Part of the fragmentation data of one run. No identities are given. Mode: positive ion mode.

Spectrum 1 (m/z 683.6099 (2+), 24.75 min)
strong (>30%): 100.1120 381.3830 382.3865 383.3895 384.3255 401.3521 647.6347
medium (5-30%): 101.1153 105.0698 117.0698 117.1386 131.0854 145.1011 187.1480 355.2982 364.3564 365.3602 366.3634 367.2984
weak (<5%): 83.0855 95.0854 118.1421

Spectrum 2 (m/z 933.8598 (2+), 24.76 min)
strong (>30%): 83.0854 95.0856 97.1010 606.5427 634.5751
medium (5-30%): 65.5301 67.0543 69.0699 81.0698 89.0063 93.0698 104.7307 109.1011 111.0795 121.1013 126.3473 131.1526 133.9990 241.0582 265.2530 275.0081 294.5725

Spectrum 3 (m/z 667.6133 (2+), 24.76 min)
strong (>30%): 100.1120 105.0698 382.3869 383.3936 384.3255 386.3414 649.6494
medium (5-30%): 101.1152 117.0698 117.1380 122.0966 131.0856 355.2988 365.3607 366.3676 367.3004 367.3774 381.3842 384.4014 385.4066 401.3548 403.3678

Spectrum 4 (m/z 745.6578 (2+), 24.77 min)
strong (>30%): 105.0698 384.3254 385.3287 386.3407 387.3452 401.3526
medium (5-30%): 60.0808 106.0732 117.0699 122.0963 131.0858 145.1009 355.2990 402.3544 403.3658 404.3701 665.5987 668.6176
weak (<5%): 173.1333 187.1478 275.1829 367.2980

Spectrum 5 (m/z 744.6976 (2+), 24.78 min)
strong (>30%): 105.0698 384.3257 386.3410 401.3520
medium (5-30%): 59.0606 60.0557 60.0810 117.0698 122.0964 131.0854 355.3016 382.3080 399.3357 400.3559 403.3688 417.3451 667.6086
weak (<5%): 58.0651 95.0855 145.1014 367.2977 681.5919

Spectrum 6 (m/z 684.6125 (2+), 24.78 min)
strong (>30%): 105.0698 131.0853 382.3863 383.3888 384.3259 385.3289 402.3556 648.6379
medium (5-30%): 100.1120 101.1154 106.0731 117.0695 145.1010 355.2976 356.3016 365.3604 366.3639 381.3839 384.3936 386.3407 401.3526 666.5937

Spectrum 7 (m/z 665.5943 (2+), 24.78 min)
strong (>30%): 100.1120 381.3834 383.3990 647.6440
medium (5-30%): 117.1384 364.3568 366.3726 384.3256
weak (<5%): 55.0544 83.0854 95.0852

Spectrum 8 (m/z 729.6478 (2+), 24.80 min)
strong (>30%): 105.0698 384.3258 386.3415 401.3530 412.3569
medium (5-30%): 91.9983 117.0698 122.0964 131.0854 145.1011 201.1641 355.2995 383.3289 385.3276 387.3451 395.3281 402.3564 403.3679 429.3852 693.6279
weak (<5%): 60.0809 159.1164

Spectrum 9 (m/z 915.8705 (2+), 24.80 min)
strong (>30%): 69.0697 81.0698 95.0854 588.5543 608.5548 616.5866
medium (5-30%): 67.0542 83.0855 97.1012 109.1010 111.1168 121.1012 135.1161 143.7580 265.2519 511.0547 586.5446 606.5459 614.5704 634.5736 697.2783 842.4889

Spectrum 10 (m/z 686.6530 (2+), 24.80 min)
strong (>30%): 105.0698 384.3253 385.3284 386.3411 387.3444
medium (5-30%): 106.0731 117.0696 122.0962 131.0853 355.2998 356.3021 401.3511 402.3549 403.3675 404.3714
weak (<5%): 95.0853 132.0885 145.1010 159.1170 173.1327 187.1482 668.6093

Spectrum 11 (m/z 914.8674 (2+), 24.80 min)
strong (>30%): 69.0698 83.0856 95.0854 121.1011 587.5518 613.5734 614.5725 615.5829
medium (5-30%): 67.0542 73.1239 74.0952 81.0699 97.1013 129.0738 206.4784 505.2663 577.8474 603.5313 605.5486 668.3789 692.7951 844.3397

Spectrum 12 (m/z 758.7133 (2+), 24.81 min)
strong (>30%): 74.0964 105.0699 384.3267 401.3522 414.3721
medium (5-30%): 58.0652 117.0698 122.0961 131.0856 145.1010 355.2972 356.4807 386.3407 431.3992 628.1251 665.5922 695.3074
weak (<5%): 127.4324 149.9341 343.4410 398.2451 412.3574

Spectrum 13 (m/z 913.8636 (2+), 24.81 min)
strong (>30%): 69.0698 95.0854 109.1011 606.5490 614.5807
medium (5-30%): 67.0542 71.0856 81.0698 83.0854 91.9979 97.1011 121.1009 135.1169 141.1573 192.4271 547.4456 556.8452 584.5428 586.5497 612.5671 626.9114 636.3454

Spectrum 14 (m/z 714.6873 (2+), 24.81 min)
strong (>30%): 105.0698 386.3410
medium (5-30%): 122.0964 131.0855 384.3237 385.3271 401.3523 403.3668 414.3729 415.3765
weak (<5%): 58.0653 106.0734 117.0695 132.0882 145.1006 355.2985 358.3127 387.3426 402.3554 431.3999 432.4057 491.2207

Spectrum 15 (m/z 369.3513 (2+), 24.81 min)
strong (>30%): 109.1012 147.1170 161.1322 198.1851 324.3255 369.3501
medium (5-30%): 57.0701 69.0698 71.0855 81.0698 83.0854 95.0853 97.1009 121.1013 123.1167 135.1169 149.1321 175.1479 189.1639 197.2013 215.2117 287.2732

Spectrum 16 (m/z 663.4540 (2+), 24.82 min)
strong (>30%): 100.1119 381.3836 439.2031 495.2652 551.3295
medium (5-30%): 57.0700 117.1384 364.3575 383.1400 607.3880 645.6276
weak (<5%): 77.3165 77.3964 102.0080 110.8291 193.8662 277.7625 342.0662 690.6940

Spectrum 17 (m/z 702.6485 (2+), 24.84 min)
strong (>30%): 105.0698 384.3255 385.3289 401.3521 402.3554
medium (5-30%): 106.0731 117.0697 122.0964 131.0855 132.0884 145.1013 355.2984 356.3011 358.3098 368.3034 666.6009
weak (<5%): 95.0855 118.0731 146.1042 187.1483 367.2980 375.3366

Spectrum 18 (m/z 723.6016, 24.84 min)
strong (>30%): 723.6004
weak (<5%): 59.0494 59.0605 186.9006 332.8035 495.2650 569.9079

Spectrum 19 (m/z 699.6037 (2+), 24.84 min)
strong (>30%): 105.0698 382.3097 384.3259 399.3380 401.3526
medium (5-30%): 105.0004 117.0697 121.1010 122.0961 131.0852 141.0694 145.1011 155.0850 205.2674 355.2980 365.2817 400.3130 400.3639 417.3468 490.3331 663.5806 681.5906

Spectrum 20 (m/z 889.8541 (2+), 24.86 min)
strong (>30%): 71.0855 81.0697 83.0854 95.0852 109.1009 588.5580 590.5711 608.5574 616.5842
medium (5-30%): 67.0545 69.0698 73.0921 85.1011 91.9987 96.0889 97.1011 111.1165 135.1164 240.7514 488.9761 580.5247 610.5707

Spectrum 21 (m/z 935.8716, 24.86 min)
strong (>30%): 67.0539 69.0697 81.0702 95.0853 97.1012 136.9500 144.1323 225.7525 245.1684 636.5801

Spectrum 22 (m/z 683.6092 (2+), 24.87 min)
strong (>30%): 100.1119 105.0697 381.3828 382.3868 383.3897 384.3256 401.3524 647.6348
medium (5-30%): 101.1152 117.0698 117.1385 131.0854 145.1009 355.2986 364.3556 365.3605 366.3638 367.2977 386.3405
weak (<5%): 83.0855 91.9981 173.1327

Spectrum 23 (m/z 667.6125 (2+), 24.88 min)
strong (>30%): 100.1120 105.0698 382.3867 383.3927 384.3255 384.4013 386.3408 649.6498
medium (5-30%): 83.0856 101.1155 117.0698 117.1383 122.0962 131.0854 145.1010 355.2964 365.3608 366.3638 367.3748 368.3781 381.3830 385.4046

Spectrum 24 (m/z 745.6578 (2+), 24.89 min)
strong (>30%): 105.0698 384.3255 386.3409 387.3446 401.3526
medium (5-30%): 60.0808 106.0733 117.0700 122.0961 131.0855 355.2992 356.3049 367.3001 385.3283 402.3556 403.3645 404.3709 665.5943 668.6216
weak (<5%): 109.1008 145.1005 353.2855

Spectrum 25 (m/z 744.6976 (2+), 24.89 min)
strong (>30%): 105.0697 384.3254 386.3410 401.3524
medium (5-30%): 59.0605 60.0557 60.0810 91.9982 117.0698 122.0961 131.0853 145.1011 355.2971 382.3108 403.3672 667.6095
weak (<5%): 95.0849 367.2952 399.3361 400.3585 417.3445 663.5779

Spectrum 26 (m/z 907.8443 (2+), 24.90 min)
strong (>30%): 81.0698 95.0856 109.1014 606.5422 608.5576
medium (5-30%): 67.0542 69.0698 71.0855 83.0854 85.1011 93.0698 97.1011 107.0856 111.1166 121.1014 123.1167 135.1170 149.1327 265.2516 580.5333 594.5690 634.5757

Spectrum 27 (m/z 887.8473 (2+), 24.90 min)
strong (>30%): 69.0698 71.0854 81.0698 83.0854 95.0856 97.1011 109.1011 580.5273 586.5466 588.5637 608.5602 614.5801
medium (5-30%): 67.0542 72.0887 73.0923 85.0640 85.1012 120.8189 121.1013 135.1162 174.0189 618.3662

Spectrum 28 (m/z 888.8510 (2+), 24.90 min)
strong (>30%): 71.0855 81.0696 83.0853 85.1010 95.0855 585.5417 587.5545 589.5671
medium (5-30%): 67.0542 69.0698 87.1074 97.1011 109.1011 121.1007 123.1167 135.1178 214.8215 445.6557 581.5278 588.5598 609.5605 615.5836

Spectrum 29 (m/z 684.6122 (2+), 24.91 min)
strong (>30%): 105.0697 131.0854 382.3863 383.3889 384.3253 385.3289 648.6360
medium (5-30%): 91.9914 100.1121 101.1155 106.0730 117.0697 118.0494 145.1009 356.3022 365.3588 381.3823 384.3929 386.3413 401.3521 402.3560 646.6293

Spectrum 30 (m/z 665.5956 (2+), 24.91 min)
strong (>30%): 100.1119 381.3832 383.3990 647.6437
medium (5-30%): 117.1385 364.3567 366.3720 384.3245
weak (<5%): 55.0544 83.0855

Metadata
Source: Homo sapiens
Acquired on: Thermo Q Exactive Orbitrap
Run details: strain: A549; material: lung cancer cells; genotype: wild type; method: reversed phase C30, positive mode; time: 24 hours; sample source: A549 cell line
Data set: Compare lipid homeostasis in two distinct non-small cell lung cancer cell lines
